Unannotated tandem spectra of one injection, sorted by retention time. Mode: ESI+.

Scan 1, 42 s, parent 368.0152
**S (over 40%)** 177.9669 / 195.9774 / 219.0180 / 237.0285 / 322.0092
**M (10 to 40%)** 88.0218 / 98.9754 / 143.0016 / 159.9564 / 161.0125 / 201.0069 / 255.9780 / 340.0215 / 368.0129
**W (up to 10%)** 110.9754 / 116.9860 / 128.9862 / 134.9962 / 140.9863 / 146.9974 / 158.9968 / 170.9968 / 177.0074 / 189.0074 / 213.9881 / 219.9780 / 237.9884 / 261.9867 / 273.9875

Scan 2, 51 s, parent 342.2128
**S (over 40%)** 135.1016
**M (10 to 40%)** 89.0598 / 342.2128
**W (up to 10%)** 117.0912

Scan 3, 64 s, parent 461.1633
**S (over 40%)** 122.0093 / 461.1628
**M (10 to 40%)** 88.0216
**W (up to 10%)** 85.0285 / 97.0284 / 133.0502 / 254.0506

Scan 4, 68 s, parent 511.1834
**S (over 40%)** 275.0702 / 293.0806
**M (10 to 40%)** 142.0177 / 231.0805 / 511.1860
**W (up to 10%)** 124.0069 / 160.0282 / 164.0387 / 206.0495 / 218.0487 / 249.0915 / 493.1745

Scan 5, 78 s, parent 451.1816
**S (over 40%)** 451.1788
**M (10 to 40%)** 293.0808 / 319.1368
**W (up to 10%)** 142.0172 / 231.0817 / 275.0701

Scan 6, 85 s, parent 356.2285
**S (over 40%)** 149.1173
**M (10 to 40%)** 117.0910 / 131.1068 / 356.2280
**W (up to 10%)** 107.0491

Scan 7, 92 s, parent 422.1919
**S (over 40%)** 107.0492
**M (10 to 40%)** 108.0525 / 109.0548

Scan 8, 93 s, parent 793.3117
**S (over 40%)** 391.1578
**M (10 to 40%)** 107.0492 / 157.0473 / 425.1422
**W (up to 10%)** 229.1547

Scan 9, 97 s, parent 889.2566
**S (over 40%)** 277.0230 / 383.0655
**M (10 to 40%)** 107.0493 / 193.0019 / 219.0183 / 237.0283 / 295.0338 / 441.1123 / 487.1125
**W (up to 10%)** 143.0019 / 174.9910 / 189.0074 / 201.0075 / 241.9232 / 244.0192 / 247.0126 / 259.0446 / 307.0474 / 459.0808 / 474.2291 / 505.0944 / 643.5289

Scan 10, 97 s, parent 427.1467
**S (over 40%)** 107.0492 / 157.0473 / 427.1476
**M (10 to 40%)** 108.0525 / 109.0554 / 158.0507 / 159.0518 / 185.0426 / 311.0995
**W (up to 10%)** 129.0311 / 186.0455 / 187.0473 / 310.0982 / 320.1034 / 321.1057

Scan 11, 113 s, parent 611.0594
**S (over 40%)** 152.0321 / 196.0218 / 317.0240
**M (10 to 40%)** 163.0360
**W (up to 10%)** 273.0345

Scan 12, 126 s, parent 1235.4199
**S (over 40%)** 245.0634 / 361.1110 / 629.2057
**M (10 to 40%)** 107.0493
**W (up to 10%)** 523.1613

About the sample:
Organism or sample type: Cucumis melo and Pseudomonas chlororaphis
MS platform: Q Exactive
Preparation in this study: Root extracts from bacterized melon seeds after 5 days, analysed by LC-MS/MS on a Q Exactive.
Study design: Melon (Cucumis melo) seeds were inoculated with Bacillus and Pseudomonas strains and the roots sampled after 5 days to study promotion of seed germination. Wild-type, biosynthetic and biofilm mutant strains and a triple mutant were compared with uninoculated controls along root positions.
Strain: FZB42
Material: seed root
Time: 5 days
Setting: root position: inicio
Project: Bacterized roots 3
